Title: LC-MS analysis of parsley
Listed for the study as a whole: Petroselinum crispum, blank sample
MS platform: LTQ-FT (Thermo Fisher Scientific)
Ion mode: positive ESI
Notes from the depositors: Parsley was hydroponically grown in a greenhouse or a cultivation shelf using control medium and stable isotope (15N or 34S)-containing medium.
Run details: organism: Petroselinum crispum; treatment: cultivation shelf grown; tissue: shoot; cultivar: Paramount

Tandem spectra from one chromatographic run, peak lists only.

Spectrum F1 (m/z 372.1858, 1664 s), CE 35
strong (>30%): 210.1451 222.8957 294.9980 296.0602 355.3159
medium (5-30%): 115.0258 211.0730 223.8714 255.0966 256.2119 259.9547 287.1415 298.3251 315.6855 353.8294 356.0811 363.2971 364.2356

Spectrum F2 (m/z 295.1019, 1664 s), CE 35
strong (>30%): 96.9888 114.9719 132.9688 144.9852 241.0255 259.0125 277.0405
medium (5-30%): 126.9801 162.9594 169.0526 174.9945 204.9589 217.0385 222.8771 249.1891
weak (<5%): 177.1468 186.8146

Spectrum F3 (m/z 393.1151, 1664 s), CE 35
strong (>30%): 260.9797 274.9849
medium (5-30%): 149.0365 149.9911 167.0436 231.1347 260.2744 261.9362 278.7401 302.2456 307.2806 312.3446 321.2151 335.3051 345.1134 347.0709 375.2134 376.2452

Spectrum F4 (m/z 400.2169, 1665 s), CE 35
strong (>30%): 268.1867 294.9604
medium (5-30%): 146.8307 237.9879 270.1563 319.1074 354.6544 364.8951 370.2783 378.2903 379.9117 382.2844
weak (<5%): 114.8455 296.0512 347.2309 383.2944 388.3642 391.2056

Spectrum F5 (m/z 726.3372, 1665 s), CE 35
strong (>30%): 324.9875 551.1298 609.0160 651.3613 687.8238 691.1978
medium (5-30%): 287.2066 364.4417 370.2734 423.3191 504.8757 580.4267 673.2347 707.0109 710.5524

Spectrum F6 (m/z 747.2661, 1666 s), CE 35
strong (>30%): 351.1863 370.2805 480.4159 481.3268 600.3615 728.5759 729.5716
medium (5-30%): 333.3196 352.3158 353.2134 393.2639 479.3132 499.4802 521.3702 582.3212 687.3527 711.5029 730.4413

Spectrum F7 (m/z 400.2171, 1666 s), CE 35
strong (>30%): 268.2015 295.0948
medium (5-30%): 134.1224 152.1998 172.9710 192.9568 222.9602 258.7613 259.8731 276.8474 294.2492 314.0841 354.7754 356.1030 361.3202 379.3206 381.7057 382.3578

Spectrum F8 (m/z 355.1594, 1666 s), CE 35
strong (>30%): 336.6834 337.3505
medium (5-30%): 173.1478 178.1686 183.1655 207.9117 239.2110 244.1785 253.7442 290.9055 293.2423 309.1054 310.1624 318.8365 319.9059 335.1232 338.2069 340.9517

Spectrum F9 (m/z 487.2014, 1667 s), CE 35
strong (>30%): 382.6662 383.2679 469.2847
medium (5-30%): 265.0240 272.2565 295.2275 319.1794 325.2296 327.3038 339.0754 352.9433 355.0145 368.9550 371.2675 376.2082 384.3670 389.4218 437.7990

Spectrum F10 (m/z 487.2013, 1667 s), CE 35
strong (>30%): 325.0507 382.3967 383.3145 395.2924 469.2910
medium (5-30%): 225.2333 242.2099 277.1063 317.0518 355.2711 372.8671 373.9789 376.0828 397.2295 409.2789 427.1698 468.4195 478.5147

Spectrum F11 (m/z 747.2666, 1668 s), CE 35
strong (>30%): 289.0971 351.1976 480.4738 481.2346 728.8848
medium (5-30%): 231.1807 352.2722 369.0860 369.8057 393.2537 504.8734 583.5435 600.1267 662.1534 701.3517 703.5783 729.6350 730.3867

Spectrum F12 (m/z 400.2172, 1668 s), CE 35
strong (>30%): 268.1833 295.0985
medium (5-30%): 115.0471 132.8686 152.0830 174.9748 177.9969 223.0660 238.1390 241.0783 318.7429 335.2699 340.2931 356.2541 379.1784 380.1599 381.2834 382.2758

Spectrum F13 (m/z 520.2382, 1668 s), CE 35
strong (>30%): 165.9995 167.0946
medium (5-30%): 299.1133 496.9349 502.2757
weak (<5%): 270.1693 295.0135 298.3296 344.0522 374.2773 485.0211 491.6971 503.3659

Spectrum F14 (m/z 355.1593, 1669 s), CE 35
strong (>30%): 337.2414
medium (5-30%): 156.1996 193.0468 226.1037 248.9804 267.1342 277.0068 293.3228 295.2538 301.3584 309.2266 312.0247 323.0458 325.0875 331.0636 332.9181 338.1161 346.2640

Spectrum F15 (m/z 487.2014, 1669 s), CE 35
strong (>30%): 310.1261 325.2752 375.2837 383.3679 442.8174 469.3431
medium (5-30%): 245.2276 254.2565 258.1901 264.9855 379.2672 409.0611 410.0479 422.7556 426.9860 441.2635 452.3051 468.2473

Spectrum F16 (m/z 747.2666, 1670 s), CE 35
strong (>30%): 481.3869 566.1769 582.5297 616.8052 728.5673 729.5016 735.4666
medium (5-30%): 351.2019 352.3578 435.1760 466.4236 478.5327 511.3641 552.5281 571.2607 614.9367 647.2383 675.3842

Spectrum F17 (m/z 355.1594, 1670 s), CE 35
strong (>30%): 226.1320 294.9681 298.0903 308.9999 336.6611 337.2909 338.1484
medium (5-30%): 158.0257 184.1367 208.1369 223.0199 237.2902 267.3235 287.0619 310.3319 319.3325 323.0982 341.3091

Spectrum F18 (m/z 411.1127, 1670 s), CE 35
strong (>30%): 380.1107 381.0516 393.0123
medium (5-30%): 127.0004 213.0552 231.1655 249.0983 278.1256 279.0842 291.1030 374.0639 375.0818 379.3443 392.3805
weak (<5%): 282.1760 292.1852 349.1588 363.2224

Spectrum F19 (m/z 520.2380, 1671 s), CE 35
strong (>30%): 166.0138 167.0405
medium (5-30%): 343.9089 374.3101 496.7784 503.0142
weak (<5%): 294.7557 298.1154 299.1730 326.1364 387.7090 403.0931 409.1212 499.5123

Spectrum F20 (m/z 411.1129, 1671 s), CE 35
strong (>30%): 230.9797 379.9932 381.0865 392.9519
medium (5-30%): 248.9010 278.0610 279.0264 374.1947 375.0347 392.2279
weak (<5%): 213.1106 282.2111 291.0988 292.2719 333.2727 351.1232 357.0303 362.8136

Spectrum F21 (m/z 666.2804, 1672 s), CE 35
strong (>30%): 534.7217 632.4527 636.6846 656.1804
medium (5-30%): 392.1362 422.3185 501.0624 504.5446 505.2556 515.2988 591.3487 605.5489

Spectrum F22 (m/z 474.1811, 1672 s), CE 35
strong (>30%): 392.9122 410.9223
medium (5-30%): 230.9196 249.0297 374.9558 410.2681
weak (<5%): 374.3369

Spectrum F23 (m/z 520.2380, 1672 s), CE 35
strong (>30%): 166.0458 167.0604 496.6615
medium (5-30%): 298.0988 344.2407 492.0823 503.2451
weak (<5%): 299.2291 374.2030 403.2859 410.1791

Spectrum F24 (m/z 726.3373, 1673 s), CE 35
strong (>30%): 551.1624
medium (5-30%): 374.1503 464.2396 485.2814 596.2999 615.3470 710.1495
weak (<5%): 467.3652 506.3462 524.1423

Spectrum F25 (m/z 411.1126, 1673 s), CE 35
strong (>30%): 380.0807 381.1516 392.9346
medium (5-30%): 231.0516 248.8184 278.1143 374.1854 375.1532 379.3643 392.2113
weak (<5%): 126.9398 213.0864 279.0801 282.1346 309.0739 356.6864 363.0240

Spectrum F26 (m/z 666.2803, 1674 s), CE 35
strong (>30%): 344.1501 387.4239 495.1028 504.1912 535.4909 547.2101 608.4778 637.3224 638.4670 647.5429 648.4371
medium (5-30%): 372.4550 503.0782 537.2019 573.2974 592.4178 649.1867

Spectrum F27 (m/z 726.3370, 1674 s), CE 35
strong (>30%): 374.1727 551.2308
medium (5-30%): 464.2960 506.2945 596.3517 638.4293
weak (<5%): 485.3325 488.2776 565.9394 686.0224 692.9059 710.4362

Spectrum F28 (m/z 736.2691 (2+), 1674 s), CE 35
strong (>30%): 341.0751 512.1488 623.7637 700.3214 703.8011 718.0257
medium (5-30%): 307.3047 382.3023 553.5472 595.1172 604.4286 687.8275 692.0659 726.3979 809.5822 842.0570 868.4911 1143.8167

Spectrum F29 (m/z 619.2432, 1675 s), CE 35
strong (>30%): 244.8951 328.1637 390.8733 413.2723 440.2081 456.3802 457.0840 497.6793 501.2119 529.0325 533.0583 547.3905 548.6516 573.9482 590.7315 600.7369 601.4891 602.2514

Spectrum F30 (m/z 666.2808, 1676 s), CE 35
strong (>30%): 463.7173 504.3748 534.3581 647.9492
medium (5-30%): 343.8314 356.6845 444.8480 450.3017 474.0811 486.3378 489.2621 514.0059 535.3436 548.3746 568.2695 631.3527 648.7586 649.3865

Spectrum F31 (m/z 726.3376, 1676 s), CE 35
strong (>30%): 374.2021 464.3109 551.1800 596.2031
medium (5-30%): 488.3871 506.4053 710.3023
weak (<5%): 485.1133 638.1708 711.0908

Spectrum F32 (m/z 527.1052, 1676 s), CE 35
strong (>30%): 409.0221

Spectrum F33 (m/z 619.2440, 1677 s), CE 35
strong (>30%): 180.1122 456.2593 486.6874 502.9929 601.2874 610.4325
medium (5-30%): 180.9729 438.9467 454.0359 457.2837 470.1737 490.3972 501.0804 533.0066 556.7874 594.9272 600.2045 605.3867

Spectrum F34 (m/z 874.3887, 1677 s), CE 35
strong (>30%): 465.4752 694.3387 741.4796 826.1791
medium (5-30%): 472.4124 512.2769 520.0887 538.2211 570.5170 610.5587 697.0308 742.4249 784.1240 794.0954

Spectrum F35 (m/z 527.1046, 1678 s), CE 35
strong (>30%): 409.1109
medium (5-30%): 408.4957

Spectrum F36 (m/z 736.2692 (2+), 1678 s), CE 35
strong (>30%): 492.6351 513.1235 543.8386 558.5605 579.4550 943.6795
medium (5-30%): 264.3064 514.3807 584.3474 630.6218 647.2513 670.1889 690.8569 700.4868 717.6191 718.5682 719.4345 850.2822

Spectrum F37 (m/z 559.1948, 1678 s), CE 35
strong (>30%): 382.2210 409.0926 492.9378
medium (5-30%): 258.8457 295.2894 316.3165 408.0901 427.2018 448.0191 463.0817 508.2384 529.1807 541.3265
weak (<5%): 312.1313 315.6657 352.2579 378.0485 383.4011

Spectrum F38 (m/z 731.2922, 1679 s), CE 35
strong (>30%): 377.1451 553.3646 713.7990 718.9278 719.8708
medium (5-30%): 366.3235 465.1061 490.9061 526.8599 532.7188 543.1987 598.4465 599.4039 602.4860 617.1334 640.2753 669.9805 696.0048

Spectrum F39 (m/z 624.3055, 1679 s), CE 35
strong (>30%): 232.8083 273.7915 328.8171 393.1543 394.0073 402.2228 411.6667 420.1293 447.0479 449.1116 461.7643 478.2013 495.1120 512.8773 581.3703 605.1459 605.9385 606.5880

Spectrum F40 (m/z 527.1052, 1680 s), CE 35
strong (>30%): 409.1450

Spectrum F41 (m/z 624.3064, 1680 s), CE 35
strong (>30%): 395.3602 402.1306 446.5360 495.2495 605.3104 608.9382 612.5480
medium (5-30%): 257.0462 335.0944 413.3295 448.3419 461.5571 462.3282 505.0410 534.0380 592.8507 594.0408 615.7432

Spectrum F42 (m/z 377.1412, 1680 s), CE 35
strong (>30%): 245.1938 275.1085 287.2345 317.2679
medium (5-30%): 188.9877 214.0502 229.1314 231.1337 299.0264 310.2772 316.0880 329.0844 333.3227 335.1781 347.1541 358.1624 359.3104 367.6763

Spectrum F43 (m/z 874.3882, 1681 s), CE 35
strong (>30%): 541.0112 652.0383 680.9116 712.3550 736.3127 746.0941 759.9018 802.3495 808.4023 831.8740 855.4128
medium (5-30%): 370.0688 466.9877 645.6384 676.0792 692.3163 724.2797 747.0832

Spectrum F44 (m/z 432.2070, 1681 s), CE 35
strong (>30%): 252.7444 413.9355 414.8342
medium (5-30%): 166.0335 166.9952 168.0145 254.1538 259.0151 270.1457 284.9278 324.9796 344.0737 345.1634 372.0473 387.1963 388.1444 401.2975 423.3257

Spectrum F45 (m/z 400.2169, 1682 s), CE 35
strong (>30%): 195.0509
weak (<5%): 133.0641 252.9505

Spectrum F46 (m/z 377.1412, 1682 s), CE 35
strong (>30%): 188.9867 245.1957 275.1501 335.1945
medium (5-30%): 214.0530 215.0411 229.1218 247.0981 265.8463 273.2455 274.2131 287.1992 317.1909 327.7726 333.1696 347.1124 358.1920 359.1550

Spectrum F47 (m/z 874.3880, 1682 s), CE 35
strong (>30%): 499.0542 505.6797 570.1592 654.8935 781.4214 825.0193 838.4802
medium (5-30%): 571.6944 574.0620 607.7286 855.7760 856.4245

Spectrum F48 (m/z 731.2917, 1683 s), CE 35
strong (>30%): 376.9154 526.6308 552.7741 553.8577 580.5969 656.3860 682.7697 713.4082 719.2405
medium (5-30%): 323.0811 347.0848 381.1702 468.9584 505.1572 595.5554 599.2899 668.2773 719.8845

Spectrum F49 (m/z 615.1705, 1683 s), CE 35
strong (>30%): 437.1093 496.9948 555.5926 596.5615 605.7122
medium (5-30%): 203.1881 212.9662 250.9692 287.1461 365.0187 393.3303 412.7626 453.3621 481.0433 482.4865 484.2654 514.7382 597.4284

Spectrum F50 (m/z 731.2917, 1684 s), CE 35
strong (>30%): 553.6136
medium (5-30%): 338.0834 424.3398 479.1310 527.1450 539.2319 593.9838 599.0102 609.9031 612.6613 651.2758 653.2199 676.9874 682.1315 695.3120 708.6506 712.6122 715.7899

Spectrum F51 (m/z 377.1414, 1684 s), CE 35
strong (>30%): 245.1651 275.1691 287.1537
medium (5-30%): 189.0617 229.2583 256.2068 263.1662 280.2195 310.8005 315.9891 317.1213 329.1119 335.2726 341.1486 346.9980 359.1553 364.6566 368.0590

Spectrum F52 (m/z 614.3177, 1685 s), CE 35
strong (>30%): 286.9612 323.8383 363.2477 377.0791 495.8402 524.1192 570.1729 595.5080 596.3749
medium (5-30%): 267.1978 408.0664 412.7277 419.1284 452.4353 456.1777 458.3475 484.3175 518.2653

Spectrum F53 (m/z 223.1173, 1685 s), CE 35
strong (>30%): 162.8877 207.1193
medium (5-30%): 144.9171 151.9041 176.9836 182.0545 204.9472
weak (<5%): 149.0853 152.9846 194.8130

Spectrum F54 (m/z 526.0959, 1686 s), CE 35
strong (>30%): 408.1880
medium (5-30%): 374.1794 378.1378 407.4137 439.9832 481.3043 499.5961 507.8039 516.8044
weak (<5%): 318.0371 363.1184 364.0556 508.4907

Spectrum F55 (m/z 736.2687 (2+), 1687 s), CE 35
strong (>30%): 558.6179 700.2966 717.1015
medium (5-30%): 295.2094 323.4185 344.5356 360.4312 374.3942 381.9517 389.6587 500.2230 514.0781 537.2366 604.3310 618.0981 710.6347 929.0397 1035.7043

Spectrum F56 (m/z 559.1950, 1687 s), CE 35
strong (>30%): 382.1324 409.2562 493.0155
medium (5-30%): 258.8605 295.0783 315.8761 331.1334 352.0405 379.1542 381.4627 407.1029 448.0760 529.0302 540.4265 541.2703
weak (<5%): 277.0857 337.0803 383.3236

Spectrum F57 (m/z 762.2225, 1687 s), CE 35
strong (>30%): 378.2504 408.0077 540.0690 729.3170 743.4944
medium (5-30%): 380.3474 390.0592 480.0536 563.6697 616.2616 630.3309 644.2161 663.5351 664.4142 671.7911 672.6198 744.1694 744.8112

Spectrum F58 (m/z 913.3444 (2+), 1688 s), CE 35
strong (>30%): 358.3755 649.5598 681.9987 709.2167 761.0942 771.2105 781.4472 826.6168 839.8593 846.5184 849.4307 1142.1453 1176.4833
medium (5-30%): 540.6938 622.9819 647.5750 895.2522

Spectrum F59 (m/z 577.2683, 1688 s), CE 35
strong (>30%): 318.3760 400.3459 404.3704 409.3113 445.0461 465.5599 501.0407 558.9009 559.9714 565.4252
medium (5-30%): 215.0107 258.3214 261.2495 457.4223 471.0222 472.2896 510.9674 568.1679

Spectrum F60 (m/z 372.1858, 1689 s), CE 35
strong (>30%): 294.8899 354.7682
medium (5-30%): 114.9063 222.8085 258.8322 354.0865
weak (<5%): 162.9642
